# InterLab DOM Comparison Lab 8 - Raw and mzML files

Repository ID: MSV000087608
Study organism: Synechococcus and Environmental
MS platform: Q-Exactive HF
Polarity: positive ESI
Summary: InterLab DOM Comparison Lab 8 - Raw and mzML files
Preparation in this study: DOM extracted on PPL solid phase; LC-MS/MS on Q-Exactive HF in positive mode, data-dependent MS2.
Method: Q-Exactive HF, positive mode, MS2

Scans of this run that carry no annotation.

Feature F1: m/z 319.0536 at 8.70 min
220.9169, int 14 | 220.9290, int 10 | 229.1223, int 9 | 231.9950, int 100 | 250.0054, int 78 | 255.0109, int 70 | 273.0212, int 29 | 278.0269, int 44 | 296.0377, int 8 | 301.1799, int 20

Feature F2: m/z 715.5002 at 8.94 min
137.0458, int 100 | 301.6965, int 23 | 387.2390, int 10 | 405.2496, int 7 | 415.2701, int 10 | 419.2645, int 8 | 433.2799, int 6 | 447.2963, int 9 | 715.5039, int 42

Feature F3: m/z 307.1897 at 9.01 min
93.0703, int 5 | 111.0807, int 5 | 131.0858, int 5 | 139.0754, int 9 | 163.1118, int 11 | 167.0703, int 7 | 271.1691, int 9 | 275.2008, int 5 | 289.1798, int 14 | 307.1881, int 100

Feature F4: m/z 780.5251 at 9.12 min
81.0704, int 7 | 83.0858, int 4 | 290.2108, int 38 | 301.6927, int 6 | 308.2216, int 21 | 311.2584, int 17 | 364.2476, int 6 | 382.2585, int 23 | 618.4722, int 100 | 780.5258, int 38

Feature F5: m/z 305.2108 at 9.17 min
81.0704, int 22 | 121.1014, int 18 | 135.0804, int 18 | 161.0962, int 21 | 175.1117, int 15 | 245.1902, int 16 | 273.1846, int 100 | 287.1638, int 26 | 301.6985, int 20 | 305.2096, int 74

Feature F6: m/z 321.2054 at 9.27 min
95.0858, int 5 | 159.0806, int 5 | 205.1586, int 5 | 233.1536, int 14 | 243.1744, int 5 | 261.1848, int 10 | 271.1690, int 19 | 289.1795, int 100 | 301.6864, int 7 | 321.2037, int 87

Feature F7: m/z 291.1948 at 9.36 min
81.0705, int 7 | 95.0859, int 9 | 109.0650, int 8 | 109.1013, int 7 | 133.1011, int 7 | 135.0806, int 7 | 135.1168, int 6 | 245.1904, int 6 | 273.1851, int 29 | 291.1939, int 100

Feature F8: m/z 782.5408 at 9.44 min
57.0704, int 4 | 71.0862, int 5 | 95.0860, int 4 | 290.2112, int 41 | 308.2219, int 22 | 313.2735, int 23 | 364.2478, int 9 | 382.2585, int 21 | 620.4880, int 100 | 782.5408, int 35

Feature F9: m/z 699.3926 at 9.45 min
158.1233, int 4 | 167.9315, int 4 | 301.6883, int 11 | 342.3442, int 4 | 429.1729, int 13 | 511.2882, int 35 | 692.2479, int 4 | 699.3930, int 100

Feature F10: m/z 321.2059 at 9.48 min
71.0861, int 10 | 93.0702, int 7 | 99.0807, int 8 | 191.1066, int 80 | 205.1225, int 12 | 207.1018, int 15 | 261.1854, int 16 | 289.1797, int 50 | 301.6853, int 9 | 321.2039, int 100

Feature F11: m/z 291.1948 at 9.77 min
81.0704, int 9 | 93.0703, int 9 | 95.0859, int 9 | 119.0858, int 10 | 121.1014, int 11 | 131.0856, int 9 | 145.1013, int 10 | 147.1169, int 16 | 273.1847, int 22 | 291.1935, int 100

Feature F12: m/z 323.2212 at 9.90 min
95.0860, int 5 | 113.0600, int 7 | 133.1012, int 4 | 181.1222, int 5 | 219.1768, int 11 | 255.1743, int 4 | 273.1845, int 15 | 291.1953, int 41 | 305.2109, int 5 | 323.2198, int 100

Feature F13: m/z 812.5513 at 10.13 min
215.7467, int 44 | 288.1955, int 26 | 301.6887, int 7 | 306.2057, int 18 | 313.2733, int 16 | 362.2321, int 6 | 380.2428, int 17 | 618.4721, int 100 | 780.5258, int 23 | 812.5484, int 10

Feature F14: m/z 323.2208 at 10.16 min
81.0704, int 9 | 93.0703, int 7 | 95.0860, int 6 | 107.0859, int 7 | 139.0755, int 10 | 245.1901, int 12 | 273.1848, int 19 | 291.1955, int 36 | 301.7009, int 7 | 323.2199, int 100

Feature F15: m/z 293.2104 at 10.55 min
67.0549, int 16 | 81.0704, int 33 | 95.0860, int 38 | 125.0599, int 31 | 151.1119, int 16 | 153.0546, int 20 | 220.9156, int 16 | 247.2058, int 16 | 275.2001, int 39 | 293.2094, int 100

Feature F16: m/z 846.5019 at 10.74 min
290.2111, int 37 | 308.2216, int 15 | 313.2734, int 14 | 364.2477, int 5 | 382.2584, int 19 | 590.2621, int 4 | 620.4879, int 100

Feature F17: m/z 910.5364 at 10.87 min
189.0908, int 19 | 216.1297, int 100 | 216.1429, int 16 | 225.1123, int 25 | 281.1381, int 17 | 301.6959, int 19 | 313.2737, int 79 | 519.3680, int 39 | 537.3795, int 22 | 551.3947, int 32

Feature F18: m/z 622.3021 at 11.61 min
283.2635, int 5 | 301.6903, int 5 | 476.2437, int 12 | 534.2492, int 6 | 548.2663, int 9 | 563.2887, int 100 | 622.3015, int 59

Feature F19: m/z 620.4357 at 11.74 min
57.0708, int 18 | 81.0707, int 21 | 83.0863, int 21 | 95.0863, int 21 | 185.1172, int 57 | 301.6835, int 18 | 301.7038, int 25 | 313.2734, int 100 | 423.3461, int 65 | 602.4848, int 17

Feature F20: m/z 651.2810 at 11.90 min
301.7023, int 9 | 491.2453, int 26 | 505.2598, int 6 | 549.2486, int 8 | 564.2725, int 100 | 577.2441, int 6 | 651.2809, int 61

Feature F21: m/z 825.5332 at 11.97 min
220.9268, int 10 | 220.9457, int 12 | 220.9589, int 12 | 220.9694, int 10 | 301.6951, int 7 | 313.2742, int 11 | 351.2141, int 30 | 497.3079, int 33 | 569.2919, int 9 | 825.5352, int 100

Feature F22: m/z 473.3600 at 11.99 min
53.9684, int 2 | 88.0474, int 3 | 191.0685, int 2 | 195.0991, int 52 | 214.7613, int 32 | 214.7744, int 43 | 292.7777, int 3 | 301.6958, int 12 | 325.9695, int 2 | 473.3622, int 100

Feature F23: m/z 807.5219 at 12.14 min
220.9271, int 17 | 220.9430, int 8 | 220.9542, int 11 | 220.9636, int 7 | 301.7005, int 5 | 313.2737, int 12 | 333.2035, int 32 | 497.3082, int 24 | 551.2817, int 13 | 807.5217, int 100

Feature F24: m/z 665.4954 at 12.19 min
73.9423, int 3 | 146.1265, int 1 | 214.9376, int 28 | 268.7095, int 1 | 301.6817, int 2 | 301.7024, int 3 | 313.2736, int 3 | 353.2300, int 17 | 409.2568, int 5 | 665.4965, int 100

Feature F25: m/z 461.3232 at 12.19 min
89.0647, int 8 | 122.1342, int 5 | 205.0831, int 29 | 216.9732, int 18 | 216.9861, int 87 | 223.7958, int 6 | 301.6917, int 18 | 324.8038, int 6 | 420.3161, int 39 | 461.3234, int 100

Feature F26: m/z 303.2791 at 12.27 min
71.0610, int 3 | 73.0289, int 1 | 104.0170, int 1 | 124.0122, int 1 | 148.0425, int 1 | 215.7863, int 27 | 221.0948, int 3 | 251.1176, int 11 | 301.6956, int 4 | 303.2791, int 100

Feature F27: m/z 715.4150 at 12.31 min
91.0394, int 5 | 313.2735, int 6 | 423.1983, int 18 | 497.3086, int 36 | 679.4388, int 100 | 715.4156, int 37

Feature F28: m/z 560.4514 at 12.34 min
89.0724, int 33 | 109.9529, int 26 | 299.8123, int 27 | 301.6847, int 100 | 301.7065, int 58 | 397.8026, int 23 | 488.0814, int 24 | 546.9990, int 25 | 547.0479, int 32 | 560.4433, int 26

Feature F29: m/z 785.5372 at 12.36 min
215.2312, int 81 | 215.2445, int 84 | 301.7011, int 21 | 311.2193, int 13 | 313.2747, int 11 | 466.7101, int 8 | 497.3086, int 59 | 529.2999, int 29 | 640.2990, int 8 | 785.5397, int 100

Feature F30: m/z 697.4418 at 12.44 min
347.1836, int 4 | 349.1981, int 20 | 385.1764, int 8 | 405.2259, int 7 | 533.3823, int 4 | 623.2529, int 7 | 643.4545, int 6 | 659.4436, int 9 | 661.4643, int 84 | 697.4405, int 100

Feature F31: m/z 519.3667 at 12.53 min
216.0267, int 8 | 216.0396, int 33 | 240.0837, int 3 | 241.0869, int 2 | 249.1457, int 4 | 263.1256, int 4 | 301.6831, int 3 | 301.7007, int 6 | 469.0692, int 2 | 519.3649, int 100

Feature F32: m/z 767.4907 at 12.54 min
69.0343, int 7 | 301.6834, int 9 | 301.7000, int 10 | 344.8259, int 7 | 511.2518, int 20 | 512.2881, int 7 | 513.3035, int 10 | 565.3710, int 24 | 579.3847, int 28 | 767.4878, int 100

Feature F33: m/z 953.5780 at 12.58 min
301.7009, int 13 | 347.0948, int 3 | 497.3078, int 6 | 535.2883, int 3 | 548.1001, int 4 | 659.3625, int 15 | 697.3407, int 7 | 717.1932, int 7 | 791.5272, int 6 | 953.5789, int 100

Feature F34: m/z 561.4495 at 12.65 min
60.9697, int 1 | 135.0059, int 2 | 137.9001, int 2 | 301.6909, int 9 | 305.2083, int 35 | 366.8460, int 2 | 374.7138, int 2 | 404.1984, int 2 | 546.1603, int 2 | 561.4490, int 100

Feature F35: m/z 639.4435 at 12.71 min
71.0478, int 3 | 71.0499, int 2 | 100.1127, int 1 | 205.0781, int 1 | 301.6921, int 7 | 333.2387, int 3 | 509.9186, int 1 | 546.2938, int 2 | 603.4613, int 4 | 639.4460, int 100

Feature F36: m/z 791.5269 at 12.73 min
301.6850, int 34 | 301.7066, int 14 | 319.2241, int 12 | 495.2934, int 32 | 497.3070, int 16 | 535.2861, int 11 | 537.3037, int 14 | 716.6873, int 22 | 716.7624, int 11 | 791.5255, int 100

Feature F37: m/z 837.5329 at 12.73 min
93.0572, int 7 | 95.0858, int 6 | 301.7014, int 19 | 312.9014, int 8 | 363.2135, int 30 | 497.3077, int 33 | 571.3386, int 8 | 581.2917, int 14 | 583.2502, int 12 | 837.5345, int 100

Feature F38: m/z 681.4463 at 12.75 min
215.0682, int 100 | 301.6817, int 7 | 301.7013, int 10 | 335.2197, int 6 | 519.3644, int 13 | 531.3654, int 16 | 627.4596, int 11 | 643.4554, int 5 | 645.4698, int 96 | 681.4447, int 67

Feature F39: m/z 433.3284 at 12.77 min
58.9458, int 5 | 95.8926, int 5 | 111.8415, int 6 | 177.1745, int 5 | 289.2142, int 5 | 301.6913, int 40 | 317.2455, int 14 | 374.8778, int 5 | 397.7243, int 6 | 433.3283, int 100

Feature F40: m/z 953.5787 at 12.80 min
214.2717, int 5 | 301.6856, int 5 | 301.7064, int 3 | 405.1364, int 5 | 497.3080, int 9 | 535.2868, int 3 | 659.3605, int 23 | 697.3398, int 6 | 791.5254, int 6 | 953.5791, int 100

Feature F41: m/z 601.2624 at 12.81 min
100.8839, int 2 | 124.0216, int 2 | 157.0614, int 2 | 228.9752, int 2 | 252.1184, int 2 | 270.9858, int 8 | 288.9966, int 4 | 301.7015, int 2 | 345.0230, int 4 | 601.2625, int 100

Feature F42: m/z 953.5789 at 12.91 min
97.0287, int 4 | 301.6901, int 18 | 405.1354, int 4 | 497.3086, int 11 | 535.2855, int 4 | 547.9949, int 4 | 659.3614, int 27 | 697.3357, int 9 | 791.5230, int 6 | 953.5779, int 100

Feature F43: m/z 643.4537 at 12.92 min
74.0340, int 3 | 74.0363, int 3 | 131.1468, int 3 | 301.6800, int 5 | 301.7010, int 15 | 313.2742, int 4 | 331.1887, int 15 | 560.1450, int 3 | 602.2654, int 6 | 643.4544, int 100

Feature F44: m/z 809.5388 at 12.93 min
71.0861, int 4 | 301.6869, int 15 | 313.2738, int 10 | 314.2772, int 5 | 335.2192, int 20 | 497.3078, int 37 | 553.2963, int 22 | 639.2221, int 4 | 716.5764, int 4 | 809.5375, int 100

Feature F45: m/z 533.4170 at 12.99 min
220.9249, int 3 | 220.9410, int 11 | 220.9565, int 4 | 220.9669, int 7 | 220.9770, int 4 | 249.1460, int 82 | 533.4182, int 100

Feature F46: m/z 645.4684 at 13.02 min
68.0007, int 2 | 117.0115, int 2 | 251.3088, int 2 | 253.2612, int 2 | 268.7212, int 3 | 301.7022, int 9 | 333.2036, int 13 | 375.3256, int 4 | 545.9297, int 3 | 645.4700, int 100

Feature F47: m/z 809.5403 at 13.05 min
63.0037, int 5 | 301.6954, int 11 | 312.6603, int 7 | 335.2199, int 12 | 401.6551, int 6 | 497.3075, int 34 | 553.2977, int 19 | 572.6833, int 6 | 726.0701, int 5 | 809.5374, int 100

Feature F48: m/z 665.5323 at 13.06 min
60.9813, int 4 | 113.8638, int 4 | 275.0826, int 4 | 351.2130, int 5 | 390.4222, int 5 | 390.9158, int 4 | 521.8450, int 4 | 627.4594, int 9 | 629.4747, int 8 | 665.5309, int 100

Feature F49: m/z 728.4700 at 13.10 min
80.0794, int 6 | 199.0704, int 6 | 289.1696, int 6 | 301.6904, int 42 | 348.0216, int 7 | 374.8333, int 6 | 375.0894, int 6 | 521.0659, int 6 | 716.8697, int 20 | 728.4675, int 100

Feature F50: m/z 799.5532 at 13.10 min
73.9973, int 4 | 225.8359, int 4 | 301.7004, int 10 | 321.0403, int 5 | 325.2353, int 8 | 497.3092, int 35 | 502.5450, int 5 | 543.3137, int 18 | 714.5045, int 10 | 799.5531, int 100

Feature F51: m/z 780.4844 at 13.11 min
67.9918, int 6 | 130.9978, int 6 | 220.9043, int 8 | 220.9220, int 17 | 220.9399, int 17 | 220.9518, int 21 | 301.6982, int 6 | 311.3162, int 6 | 565.9284, int 7 | 712.4966, int 100

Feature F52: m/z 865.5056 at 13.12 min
220.9164, int 10 | 220.9376, int 19 | 220.9588, int 27 | 220.9706, int 25 | 270.9861, int 11 | 301.6919, int 9 | 329.0279, int 15 | 583.2518, int 63 | 609.2670, int 40 | 865.5050, int 100

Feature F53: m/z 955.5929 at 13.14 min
220.9318, int 6 | 220.9578, int 6 | 220.9685, int 14 | 220.9792, int 6 | 497.3104, int 6 | 537.3024, int 6 | 659.3598, int 20 | 699.3542, int 5 | 793.5451, int 6 | 955.5945, int 100

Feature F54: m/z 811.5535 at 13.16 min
123.9576, int 6 | 301.6820, int 19 | 301.7046, int 22 | 337.2350, int 15 | 497.3091, int 36 | 548.1224, int 9 | 555.3130, int 15 | 717.4028, int 10 | 717.4805, int 17 | 811.5537, int 100

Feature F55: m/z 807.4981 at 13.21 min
113.1019, int 6 | 301.6839, int 12 | 301.7021, int 13 | 333.2028, int 9 | 345.3006, int 7 | 497.3084, int 15 | 807.5060, int 100

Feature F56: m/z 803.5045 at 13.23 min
123.9595, int 10 | 178.1159, int 10 | 268.8715, int 10 | 301.6932, int 46 | 413.2658, int 12 | 497.3074, int 76 | 511.2870, int 23 | 560.9763, int 13 | 767.5272, int 100 | 803.5024, int 43

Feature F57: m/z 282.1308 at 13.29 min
52.0165, int 1 | 66.9973, int 1 | 124.9377, int 1 | 164.8523, int 1 | 209.9674, int 1 | 265.7953, int 1 | 282.1309, int 100

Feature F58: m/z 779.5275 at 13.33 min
71.0862, int 7 | 73.0580, int 5 | 91.0394, int 7 | 281.8970, int 5 | 301.7004, int 8 | 305.2089, int 18 | 335.7990, int 5 | 497.3081, int 50 | 523.2870, int 23 | 779.5271, int 100

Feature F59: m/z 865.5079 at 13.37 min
220.9249, int 9 | 220.9442, int 9 | 220.9496, int 16 | 220.9618, int 27 | 270.9860, int 10 | 301.6920, int 9 | 329.0272, int 12 | 583.2516, int 68 | 609.2679, int 33 | 865.5084, int 100

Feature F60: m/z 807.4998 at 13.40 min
86.9314, int 5 | 102.8991, int 5 | 233.9736, int 6 | 301.6908, int 23 | 309.9612, int 5 | 313.2721, int 8 | 474.4309, int 5 | 645.4557, int 4 | 685.7495, int 5 | 807.5005, int 100

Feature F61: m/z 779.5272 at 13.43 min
123.9613, int 5 | 287.9695, int 5 | 301.6938, int 28 | 305.2086, int 26 | 497.3078, int 56 | 523.2872, int 18 | 528.6028, int 6 | 697.8442, int 5 | 729.4320, int 5 | 779.5262, int 100

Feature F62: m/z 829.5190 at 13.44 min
214.8716, int 16 | 214.8844, int 98 | 291.1928, int 8 | 313.2734, int 8 | 319.2245, int 8 | 497.3083, int 63 | 537.3024, int 26 | 603.4554, int 23 | 793.5426, int 100 | 829.5197, int 52

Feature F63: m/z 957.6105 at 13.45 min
220.9267, int 5 | 220.9505, int 5 | 220.9633, int 8 | 301.6893, int 3 | 405.1366, int 4 | 497.3083, int 9 | 659.3605, int 20 | 701.3719, int 10 | 795.5608, int 6 | 957.6099, int 100

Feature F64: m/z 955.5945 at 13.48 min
184.0615, int 2 | 259.9315, int 2 | 301.6859, int 8 | 405.1359, int 6 | 497.3084, int 8 | 537.3035, int 4 | 659.3611, int 23 | 699.3557, int 10 | 793.5427, int 8 | 955.5947, int 100

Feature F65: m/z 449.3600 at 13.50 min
73.0290, int 7 | 81.1154, int 3 | 220.9412, int 4 | 220.9623, int 14 | 220.9749, int 15 | 246.9094, int 3 | 301.6884, int 5 | 356.3906, int 4 | 369.2996, int 4 | 449.3595, int 100

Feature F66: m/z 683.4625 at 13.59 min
301.6972, int 11 | 335.2183, int 9 | 405.1985, int 8 | 507.3651, int 17 | 521.3821, int 18 | 533.3820, int 7 | 546.3192, int 6 | 642.0698, int 5 | 647.4845, int 100 | 683.4591, int 55

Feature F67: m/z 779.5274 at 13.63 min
71.0864, int 11 | 127.0389, int 9 | 301.6864, int 32 | 341.0079, int 9 | 495.2940, int 17 | 497.3092, int 29 | 523.2896, int 18 | 525.3035, int 23 | 576.8070, int 10 | 779.5262, int 100

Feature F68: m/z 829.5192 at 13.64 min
291.1929, int 26 | 301.6896, int 45 | 319.2244, int 17 | 365.2298, int 20 | 497.3076, int 67 | 537.3022, int 30 | 546.6600, int 11 | 603.4572, int 100 | 793.5410, int 93 | 829.5154, int 59

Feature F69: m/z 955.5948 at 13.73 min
220.9268, int 13 | 220.9467, int 9 | 220.9582, int 13 | 220.9686, int 6 | 497.3095, int 12 | 537.3035, int 6 | 657.3446, int 6 | 659.3630, int 19 | 699.3574, int 8 | 955.5959, int 100

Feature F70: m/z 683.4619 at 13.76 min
71.9414, int 5 | 301.6984, int 15 | 335.2197, int 11 | 521.3799, int 14 | 533.3811, int 23 | 629.4724, int 6 | 647.4858, int 100 | 683.4619, int 71

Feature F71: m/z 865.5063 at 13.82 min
220.9163, int 10 | 220.9361, int 16 | 220.9536, int 22 | 220.9651, int 18 | 270.9857, int 14 | 301.6958, int 9 | 329.0279, int 21 | 583.2506, int 65 | 609.2661, int 34 | 865.5069, int 100

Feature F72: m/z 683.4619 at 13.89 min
215.7684, int 14 | 215.7814, int 75 | 301.7043, int 9 | 313.2736, int 8 | 335.2193, int 51 | 391.2443, int 12 | 521.3809, int 18 | 533.3826, int 23 | 647.4854, int 100 | 683.4628, int 88

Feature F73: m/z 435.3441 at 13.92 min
50.0587, int 3 | 240.9872, int 4 | 261.8656, int 3 | 301.0704, int 3 | 301.6817, int 5 | 301.7025, int 13 | 435.3442, int 100

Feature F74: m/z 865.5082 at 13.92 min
270.9858, int 14 | 301.6869, int 20 | 301.7078, int 12 | 327.2272, int 7 | 329.0276, int 28 | 583.2512, int 68 | 603.4582, int 9 | 609.2689, int 35 | 760.0020, int 9 | 865.5071, int 100

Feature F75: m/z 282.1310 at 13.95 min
177.7931, int 1 | 219.9683, int 13 | 241.0856, int 2 | 282.1310, int 100

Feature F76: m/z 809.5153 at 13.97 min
95.0856, int 6 | 173.8042, int 5 | 296.9672, int 5 | 301.6813, int 9 | 301.7022, int 28 | 497.3065, int 6 | 547.7460, int 8 | 560.1619, int 5 | 718.2150, int 23 | 809.5165, int 100

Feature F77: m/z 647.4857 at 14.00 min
71.9414, int 2 | 135.1173, int 2 | 276.2027, int 2 | 301.6819, int 3 | 301.6997, int 4 | 335.2175, int 3 | 336.8810, int 3 | 438.1649, int 3 | 480.8159, int 3 | 647.4857, int 100

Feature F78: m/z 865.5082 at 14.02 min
270.9857, int 14 | 301.6888, int 48 | 329.0269, int 29 | 490.5970, int 5 | 548.5342, int 6 | 583.2515, int 73 | 609.2661, int 48 | 614.5941, int 6 | 718.1314, int 28 | 865.5064, int 100

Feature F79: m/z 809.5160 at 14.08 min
157.0184, int 4 | 214.7647, int 4 | 301.6863, int 25 | 301.7068, int 8 | 313.2726, int 4 | 332.1541, int 4 | 357.2915, int 4 | 497.3103, int 6 | 717.2081, int 19 | 809.5155, int 100

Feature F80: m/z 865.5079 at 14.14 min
220.9304, int 21 | 220.9501, int 16 | 220.9616, int 21 | 270.9862, int 12 | 288.9974, int 7 | 301.6893, int 9 | 329.0276, int 18 | 583.2518, int 61 | 609.2684, int 42 | 865.5098, int 100

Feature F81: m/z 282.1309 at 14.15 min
83.0315, int 1 | 86.0701, int 2 | 125.8776, int 2 | 125.9142, int 1 | 129.0521, int 1 | 203.1079, int 2 | 235.8043, int 2 | 282.1311, int 100

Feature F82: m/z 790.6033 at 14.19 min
95.0860, int 7 | 263.2368, int 5 | 313.2735, int 100 | 337.2738, int 35 | 575.5029, int 29

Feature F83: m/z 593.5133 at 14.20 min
75.1011, int 23 | 121.1012, int 36 | 181.9858, int 25 | 225.0836, int 24 | 232.9282, int 28 | 277.8362, int 23 | 280.3197, int 24 | 301.6865, int 100 | 301.7078, int 35 | 367.2461, int 65

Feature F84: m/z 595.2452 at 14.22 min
201.0070, int 6 | 220.9446, int 6 | 264.9686, int 11 | 282.9792, int 24 | 300.9902, int 10 | 305.9953, int 8 | 313.2045, int 15 | 331.2159, int 6 | 369.2314, int 7 | 595.2455, int 100

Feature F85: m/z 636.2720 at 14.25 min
264.9693, int 8 | 282.9792, int 19 | 300.9901, int 7 | 301.6877, int 5 | 305.9959, int 6 | 313.2052, int 12 | 331.2154, int 7 | 369.2312, int 4 | 595.2456, int 100 | 636.2741, int 11

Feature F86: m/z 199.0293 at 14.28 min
97.0080, int 10 | 106.9923, int 37 | 125.0026, int 100 | 130.0080, int 14 | 148.0184, int 24 | 158.0028, int 79 | 176.0134, int 55 | 199.0294, int 11

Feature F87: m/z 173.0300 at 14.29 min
99.0037, int 5 | 122.0194, int 36 | 132.0037, int 18 | 145.0352, int 11 | 148.9770, int 5 | 149.9404, int 11 | 150.0141, int 100 | 173.0302, int 39

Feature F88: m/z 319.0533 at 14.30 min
213.9842, int 9 | 218.8649, int 6 | 231.9950, int 100 | 237.0002, int 5 | 250.0055, int 83 | 255.0109, int 68 | 273.0214, int 29 | 278.0270, int 30 | 296.0377, int 8

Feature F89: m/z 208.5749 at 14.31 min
57.0706, int 98 | 137.0145, int 19 | 146.0197, int 12 | 156.0402, int 12 | 160.0302, int 4 | 165.0457, int 100 | 174.0510, int 68 | 188.0617, int 61 | 195.9740, int 4 | 197.0670, int 14

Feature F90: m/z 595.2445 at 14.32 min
201.0072, int 7 | 264.9680, int 9 | 282.9792, int 27 | 300.9900, int 11 | 301.6908, int 10 | 305.9944, int 6 | 313.2041, int 15 | 341.6884, int 6 | 369.2296, int 7 | 595.2455, int 100

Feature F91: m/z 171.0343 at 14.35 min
78.9977, int 5 | 88.9531, int 11 | 89.0715, int 6 | 97.0081, int 39 | 120.0238, int 32 | 130.0080, int 49 | 143.0396, int 6 | 148.0185, int 100 | 171.0345, int 20

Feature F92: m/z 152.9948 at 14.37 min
70.9425, int 11 | 70.9585, int 8 | 88.9529, int 7 | 89.0025, int 41 | 98.0077, int 20 | 111.9687, int 40 | 111.9847, int 12 | 112.0182, int 100 | 129.9790, int 20 | 152.9949, int 13

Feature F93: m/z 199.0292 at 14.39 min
97.0080, int 9 | 106.9922, int 36 | 116.9621, int 5 | 125.0026, int 100 | 130.0079, int 11 | 134.9724, int 5 | 148.0184, int 20 | 158.0028, int 77 | 176.0133, int 56 | 199.0293, int 9

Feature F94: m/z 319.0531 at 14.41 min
213.9842, int 8 | 221.1203, int 6 | 231.9949, int 100 | 237.0006, int 4 | 250.0054, int 81 | 255.0108, int 56 | 273.0213, int 26 | 278.0267, int 19 | 296.0373, int 4

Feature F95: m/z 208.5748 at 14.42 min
57.0706, int 72 | 137.0144, int 17 | 146.0197, int 11 | 156.0403, int 13 | 165.0457, int 100 | 174.0510, int 63 | 188.0616, int 35 | 197.0668, int 6

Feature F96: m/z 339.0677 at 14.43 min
84.9603, int 79 | 102.9706, int 21 | 288.0574, int 26 | 298.0408, int 19 | 301.6996, int 7 | 306.0681, int 12 | 315.8858, int 9 | 316.0525, int 100 | 334.0630, int 22 | 339.0684, int 35

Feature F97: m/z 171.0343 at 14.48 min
88.9531, int 9 | 89.0714, int 7 | 97.0080, int 39 | 120.0237, int 30 | 128.9508, int 5 | 130.0080, int 47 | 143.0396, int 5 | 146.9612, int 6 | 148.0184, int 100 | 171.0344, int 14

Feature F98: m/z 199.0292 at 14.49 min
97.0080, int 10 | 106.9923, int 37 | 116.9621, int 6 | 125.0026, int 100 | 130.0080, int 8 | 134.9726, int 8 | 148.0184, int 15 | 158.0028, int 73 | 176.0134, int 53 | 199.0295, int 7

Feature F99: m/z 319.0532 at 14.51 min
213.9843, int 7 | 221.1187, int 7 | 231.9950, int 100 | 250.0055, int 79 | 255.0109, int 54 | 273.0215, int 23 | 278.0268, int 13

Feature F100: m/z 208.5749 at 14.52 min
57.0706, int 68 | 137.0145, int 19 | 146.0197, int 11 | 156.0403, int 15 | 165.0457, int 100 | 174.0510, int 69 | 188.0617, int 15 | 197.0667, int 4
